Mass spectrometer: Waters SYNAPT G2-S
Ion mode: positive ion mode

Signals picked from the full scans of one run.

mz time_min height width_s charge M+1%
286.107 2.25 5.6e2 4 - -
493.180 2.25 5.3e2 2 - -
608.265 2.25 5.2e2 2 - -
81.032 2.25 9.7e2 5 - -
485.192 2.25 6.9e2 4 - -
247.113 2.25 6.0e2 4 - -
213.091 2.25 3.0e3 4 - -
287.106 2.25 7.3e2 5 - -
484.195 2.25 5.6e2 1 - -
80.032 2.25 5.1e2 1 - -
418.164 2.26 4.6e2 5 - -
213.076 2.26 7.4e2 5 - -
165.004 2.30 4.7e2 4 - -
446.267 2.41 5.8e2 2 - -
291.137 2.41 5.2e2 5 - -
175.625 2.45 5.6e2 2 - -
147.011 2.46 4.8e2 6 - -
175.626 2.52 5.3e2 1 - -
491.277 2.54 7.1e2 14 - -
158.998 2.55 4.9e2 1 - -
331.213 2.56 5.0e2 1 - -
229.050 2.57 6.0e2 1 - -
229.050 2.68 6.1e2 2 - -
147.011 2.68 5.7e2 1 - -
447.248 2.69 6.5e2 1 - -
175.625 2.73 5.1e2 2 - -
205.162 2.75 5.2e2 1 - -
491.278 2.75 7.3e2 6 - -
291.136 2.76 5.1e2 9 - -
446.266 2.78 4.7e2 4 - -
158.996 2.80 4.7e2 2 - -
446.267 2.85 5.9e2 1 - -
175.626 2.89 5.0e2 1 - -
291.136 2.90 5.0e2 5 - -
491.276 2.91 7.1e2 8 - -
205.163 2.95 4.6e2 2 - -
229.050 2.95 6.9e2 1 - -
147.010 2.99 5.2e2 1 - -
447.253 2.99 8.4e2 5 1 41
446.268 3.01 5.5e2 3 - -
447.250 3.01 1.0e3 5 - -
331.215 3.01 4.5e2 2 - -
344.279 3.04 1.4e3 35 - -
341.093 3.04 9.9e2 3 1 20
205.161 3.05 5.2e2 3 - -
447.254 3.07 6.8e2 3 - -
98.976 3.13 9.6e2 19 - -
491.277 3.15 8.0e2 15 - -
175.626 3.15 5.4e2 1 - -
446.268 3.20 4.8e2 11 - -
331.213 3.22 4.8e2 1 2 35
291.136 3.23 7.1e2 6 - -
491.277 3.24 7.3e2 7 1 33
158.996 3.27 4.9e2 2 - -
446.264 3.55 4.6e2 1 - -
491.271 3.55 4.7e2 1 1 44
205.163 3.65 4.8e2 1 - -
491.278 3.66 6.8e2 4 1 39
446.266 3.67 5.1e2 1 1 44
447.250 3.70 6.8e2 2 - -
448.254 3.70 4.9e2 1 - -
147.011 3.71 5.1e2 5 - -
291.137 3.76 4.5e2 7 - -
447.251 3.81 1.0e3 8 - -
229.050 3.83 6.5e2 3 - -
175.625 3.83 4.6e2 2 - -
171.149 3.87 4.6e2 1 - -
446.271 3.87 4.7e2 1 - -
147.011 3.88 6.4e2 3 - -
98.976 3.89 9.6e2 8 - -
291.137 3.91 6.1e2 5 - -
291.135 3.97 6.7e2 2 - -
491.276 4.00 9.8e2 2 - -
205.161 4.01 4.8e2 1 - -
98.976 4.02 7.7e2 4 - -
205.162 4.03 5.5e2 2 2 18
446.267 4.08 5.2e2 5 - -
98.976 4.09 8.2e2 8 - -
175.625 4.13 5.4e2 1 - -
205.162 4.20 5.6e2 1 - -
291.136 4.21 7.4e2 1 - -
344.279 4.25 1.5e3 34 - -
147.010 4.25 5.4e2 1 - -
175.625 4.27 5.4e2 2 - -
175.627 4.30 5.6e2 3 - -
147.011 4.32 5.6e2 3 - -
447.250 4.33 9.5e2 4 - -
331.212 4.34 5.7e2 2 - -
147.011 4.38 7.2e2 2 - -
446.266 4.41 4.8e2 6 - -
229.050 4.41 6.6e2 7 - -
205.163 4.42 7.0e2 1 - -
447.254 4.45 6.3e2 1 - -
491.276 4.53 7.5e2 2 - -
331.216 4.53 4.7e2 1 - -
147.011 4.57 4.8e2 5 - -
331.213 4.58 4.8e2 3 - -
344.279 4.63 1.5e3 4 - -
491.277 4.63 7.1e2 7 - -
291.136 4.66 5.4e2 5 1 26
446.265 4.67 5.5e2 3 - -
205.163 4.68 5.6e2 2 - -
446.268 4.70 5.0e2 2 - -
147.011 4.73 4.7e2 3 - -
205.163 4.76 4.9e2 1 - -
446.270 4.84 5.4e2 1 - -
175.625 4.87 4.6e2 1 2 36
446.266 4.91 5.8e2 5 - -
447.251 4.93 1.0e3 1 - -
229.050 4.93 6.9e2 5 - -
491.277 4.94 8.9e2 3 - -
446.269 4.94 4.8e2 2 - -
205.162 4.96 6.8e2 1 - -
331.211 4.97 5.2e2 1 - -
446.265 4.97 5.1e2 1 - -
491.276 4.98 9.0e2 6 - -
175.626 5.17 5.4e2 2 - -
446.267 5.19 5.4e2 12 - -
205.162 5.23 6.3e2 1 2 38
491.277 5.28 6.8e2 2 - -
291.139 5.29 5.0e2 1 - -
205.163 5.32 4.5e2 1 - -
291.137 5.37 6.8e2 3 1 32
446.266 5.38 5.6e2 4 - -
98.976 5.41 8.8e2 10 - -
171.149 5.44 5.0e2 3 - -
345.280 5.52 4.6e2 1 - -
205.161 5.57 5.0e2 1 - -
175.626 5.60 5.6e2 1 - -
147.010 5.64 4.9e2 3 - -
180.126 5.66 1.6e3 7 - -
491.270 5.66 4.5e2 2 - -
135.069 5.68 8.5e2 5 - -
491.273 5.73 4.6e2 3 - -
491.280 5.74 6.1e2 4 - -
446.266 5.75 5.7e2 5 - -
331.210 5.76 5.2e2 2 - -
205.162 5.78 6.9e2 1 - -
98.976 5.79 7.8e2 3 - -
446.261 5.83 5.1e2 1 - -
205.162 5.86 5.3e2 4 - -
491.276 5.90 8.8e2 3 - -
229.050 5.90 8.7e2 2 - -
147.011 5.90 4.9e2 1 - -
175.626 5.98 5.5e2 1 - -
491.277 6.02 8.4e2 8 - -
175.625 6.02 6.1e2 1 - -
344.279 6.04 1.4e3 16 - -
446.266 6.06 6.8e2 2 - -
98.976 6.10 6.7e2 5 - -
491.275 6.21 7.2e2 2 1 29
491.277 6.21 7.1e2 6 1 30
446.270 6.22 4.7e2 2 - -
291.138 6.22 6.4e2 1 - -
175.625 6.22 4.8e2 3 - -
205.163 6.24 5.0e2 2 - -
345.282 6.26 4.5e2 5 - -
446.268 6.29 5.3e2 2 - -
291.135 6.30 6.3e2 2 - -
491.276 6.33 5.7e2 6 - -
175.625 6.33 4.6e2 2 - -
447.251 6.34 9.6e2 7 1 35
229.050 6.34 7.0e2 5 - -
147.011 6.37 6.1e2 3 - -
175.627 6.41 4.6e2 1 - -
171.150 6.42 4.6e2 1 - -
147.011 6.42 5.2e2 3 - -
491.276 6.46 7.4e2 5 - -
205.162 6.50 5.2e2 1 - -
491.281 6.55 6.9e2 3 - -
171.149 6.56 4.8e2 2 - -
205.162 6.56 5.0e2 3 - -
446.268 6.62 5.8e2 6 - -
491.280 6.66 6.7e2 2 - -
291.136 6.67 6.0e2 3 - -
447.251 6.67 7.8e2 16 1 23
175.625 6.69 4.8e2 1 - -
205.161 6.69 7.0e2 1 - -
175.627 6.77 5.9e2 3 - -
205.163 6.85 5.1e2 3 - -
229.050 6.90 6.8e2 3 1 16
147.010 6.91 4.7e2 2 - -
98.976 6.94 7.2e2 2 - -
446.267 6.96 5.6e2 1 - -
205.163 6.96 5.6e2 3 - -
175.625 6.99 4.7e2 3 - -
447.251 7.04 7.6e2 7 - -
344.279 7.06 1.5e3 42 - -
491.277 7.17 8.0e2 3 - -
175.626 7.17 6.0e2 3 - -
205.162 7.17 5.0e2 1 - -
229.050 7.18 6.5e2 3 - -
98.976 7.21 5.7e2 4 - -
491.274 7.26 6.5e2 4 - -
205.162 7.31 4.9e2 3 - -
175.625 7.33 4.5e2 3 - -
491.278 7.33 8.6e2 3 1 25
446.266 7.38 6.4e2 3 - -
205.161 7.39 5.2e2 1 - -
291.136 7.42 5.9e2 3 - -
229.050 7.48 7.7e2 1 - -
147.011 7.49 5.1e2 1 - -
98.976 7.50 6.7e2 13 - -
345.283 7.50 5.5e2 1 - -
331.213 7.50 4.9e2 2 2 30
448.254 7.50 4.8e2 2 - -
175.626 7.52 5.0e2 2 - -
446.266 7.52 6.6e2 2 - -
491.279 7.55 7.6e2 3 - -
331.212 7.58 5.2e2 1 2 30
229.049 7.60 6.8e2 1 - -
205.162 7.60 6.4e2 2 - -
291.137 7.63 5.7e2 2 1 28
448.254 7.68 5.0e2 2 - -
175.625 7.74 5.6e2 1 - -
446.267 7.75 6.0e2 2 - -
229.050 7.77 6.2e2 3 - -
98.976 7.78 5.9e2 11 - -
345.283 7.78 5.0e2 1 - -
171.149 7.78 5.5e2 1 - -
291.137 7.81 7.5e2 5 - -
491.278 7.85 8.0e2 8 - -
147.011 7.85 4.5e2 1 - -
447.251 7.86 1.1e3 5 - -
491.276 8.03 4.7e2 1 - -
229.050 8.13 5.9e2 8 - -
205.162 8.16 4.9e2 3 - -
345.281 8.16 4.7e2 1 - -
98.976 8.16 6.4e2 13 - -
291.137 8.18 5.6e2 7 - -
147.011 8.19 4.8e2 4 - -
229.050 8.22 7.6e2 3 - -
446.267 8.23 5.7e2 4 - -
447.252 8.26 1.0e3 3 - -
205.163 8.27 4.6e2 2 - -
175.626 8.28 5.4e2 2 - -
491.277 8.37 8.1e2 3 - -
446.267 8.38 5.0e2 6 - -
147.012 8.40 4.7e2 1 - -
244.643 8.46 5.0e2 1 - -
229.050 8.46 6.9e2 2 - -
446.268 8.48 5.6e2 1 - -
98.976 8.48 5.4e2 2 - -
274.178 8.48 5.3e2 1 - -
205.162 8.50 4.6e2 1 - -
447.253 8.55 8.4e2 3 - -
205.162 8.68 5.1e2 1 2 41
175.625 8.74 4.8e2 3 2 30
491.276 8.79 9.4e2 1 - -
98.976 8.79 6.4e2 10 - -
291.137 8.80 6.3e2 5 - -
446.267 8.81 6.6e2 2 - -
491.281 8.81 5.9e2 2 - -
447.251 8.82 9.1e2 4 - -
345.284 8.87 4.6e2 3 - -
229.049 8.94 6.7e2 2 - -
98.976 8.95 5.7e2 7 - -
447.255 8.99 7.5e2 3 - -
175.626 8.99 5.2e2 4 - -
205.160 8.99 4.5e2 2 - -
171.114 9.01 4.5e2 1 - -
345.281 9.07 5.8e2 1 - -
147.010 9.08 4.9e2 2 - -
205.162 9.11 5.4e2 3 - -
446.265 9.12 4.8e2 2 1 41
446.271 9.12 4.6e2 1 1 43
447.250 9.16 8.3e2 6 - -
205.163 9.16 5.0e2 1 - -
291.137 9.17 5.8e2 4 - -
175.625 9.18 4.7e2 2 - -
291.137 9.32 5.5e2 2 - -
446.267 9.33 5.7e2 2 - -
447.251 9.34 8.7e2 6 - -
205.161 9.43 4.6e2 3 - -
447.254 9.47 7.3e2 3 1 43
331.212 9.51 4.7e2 2 - -
491.278 9.54 8.0e2 2 - -
147.010 9.57 5.5e2 1 - -
447.256 9.58 6.0e2 3 - -
175.626 9.61 5.2e2 5 - -
446.266 9.61 5.7e2 3 - -
205.162 9.68 4.6e2 1 - -
205.162 9.73 4.7e2 1 - -
291.136 9.74 6.3e2 2 - -
344.279 9.82 1.6e3 21 - -
291.134 9.87 5.5e2 2 - -
229.049 9.89 7.8e2 3 - -
147.011 9.89 4.7e2 2 - -
331.213 9.91 4.9e2 2 2 68
205.162 9.92 5.5e2 2 - -
175.625 9.96 4.9e2 1 - -
175.626 9.98 5.2e2 1 - -
491.276 10.01 7.6e2 4 - -
140.001 10.13 4.9e2 1 - -
447.251 10.16 1.1e3 5 - -
205.161 10.16 4.6e2 1 2 33
491.280 10.23 6.3e2 1 - -
158.997 10.26 4.5e2 4 - -
229.049 10.27 7.3e2 4 - -
344.279 10.31 1.6e3 43 - -
205.162 10.34 5.6e2 1 - -
291.136 10.34 5.3e2 7 - -
175.625 10.35 5.5e2 1 - -
345.283 10.35 4.6e2 3 - -
229.050 10.36 5.9e2 1 - -
446.266 10.36 5.9e2 8 - -
331.213 10.39 5.0e2 1 - -
205.162 10.44 4.8e2 1 - -
140.002 10.47 5.5e2 1 - -
205.162 10.49 5.8e2 2 - -
491.276 10.52 6.7e2 2 - -
446.266 10.53 6.7e2 3 1 31
205.161 10.54 6.0e2 1 2 24
229.051 10.55 7.3e2 1 - -
158.012 10.56 4.7e2 2 - -
205.160 10.56 4.8e2 1 - -
175.626 10.57 4.7e2 2 - -
229.052 10.59 4.8e2 2 - -
175.625 10.60 4.6e2 3 - -
447.257 10.62 4.6e2 2 - -
175.627 10.65 4.6e2 2 - -
229.050 10.70 5.5e2 6 - -
291.136 10.76 6.4e2 2 - -
175.625 10.80 5.1e2 2 - -
98.976 10.81 1.9e3 55 - -
205.162 10.82 4.6e2 2 2 30
229.052 10.84 4.7e2 1 - -
491.275 10.89 6.9e2 4 - -
491.279 10.89 9.2e2 2 - -
205.162 11.00 5.3e2 2 - -
446.267 11.01 4.8e2 2 - -
158.996 11.01 7.3e2 7 - -
331.213 11.03 5.6e2 1 2 27
140.002 11.04 6.8e2 4 - -
291.136 11.04 8.4e2 1 - -
229.050 11.08 7.1e2 1 - -
147.011 11.11 4.7e2 1 - -
158.996 11.20 6.6e2 7 - -
446.266 11.22 5.2e2 5 - -
175.625 11.23 5.8e2 2 - -
147.011 11.24 4.5e2 1 - -
345.282 11.33 5.2e2 3 - -
205.162 11.42 4.5e2 2 - -
229.051 11.44 5.4e2 2 - -
229.050 11.44 6.7e2 1 - -
447.256 11.46 5.7e2 1 1 12
331.211 11.50 5.2e2 1 - -
158.996 11.52 8.4e2 6 - -
175.625 11.54 4.8e2 1 - -
447.251 11.57 1.0e3 1 - -
447.256 11.61 4.5e2 3 - -
446.267 11.62 6.9e2 3 - -
98.976 11.62 2.0e3 69 - -
175.624 11.62 5.6e2 3 - -
175.626 11.70 5.1e2 2 2 17
140.002 11.70 7.5e2 4 - -
205.163 11.70 4.8e2 1 - -
158.997 11.72 6.8e2 2 - -
491.273 11.76 5.7e2 2 - -
158.996 11.79 6.6e2 9 - -
447.253 11.79 7.9e2 2 - -
205.161 11.80 5.6e2 3 - -
491.278 11.86 7.0e2 2 - -
229.050 11.87 6.0e2 2 - -
175.626 11.89 6.1e2 1 - -
345.281 11.90 4.9e2 1 - -
491.275 11.90 7.9e2 6 1 45
171.149 11.91 5.0e2 1 - -
291.137 11.92 6.3e2 2 - -
158.997 11.94 5.5e2 4 - -
447.251 11.99 8.4e2 5 - -
205.162 12.00 5.2e2 2 - -
175.626 12.02 5.0e2 3 - -
158.997 12.09 6.4e2 1 - -
147.011 12.11 5.2e2 1 - -
229.050 12.12 5.8e2 3 - -
491.279 12.14 6.1e2 1 - -
331.212 12.18 4.5e2 1 - -
140.002 12.18 5.2e2 4 - -
205.162 12.21 6.8e2 2 2 20
158.996 12.33 4.6e2 2 - -
205.162 12.44 5.5e2 1 - -
175.625 12.48 5.8e2 6 - -
140.002 12.48 5.7e2 2 - -
291.135 12.49 6.1e2 2 - -
446.266 12.50 5.0e2 2 - -
158.996 12.53 7.3e2 1 - -
291.138 12.53 5.9e2 1 - -
229.049 12.56 5.5e2 2 - -
98.976 12.57 1.8e3 57 - -
491.276 12.60 8.0e2 3 - -
147.010 12.61 6.1e2 1 - -
447.251 12.65 9.4e2 23 - -
229.050 12.65 5.6e2 3 - -
175.625 12.70 6.3e2 3 - -
158.996 12.74 5.3e2 4 - -
140.002 12.80 6.2e2 5 - -
205.162 12.81 4.8e2 3 - -
446.268 12.82 6.3e2 2 - -
229.049 12.84 6.0e2 1 - -
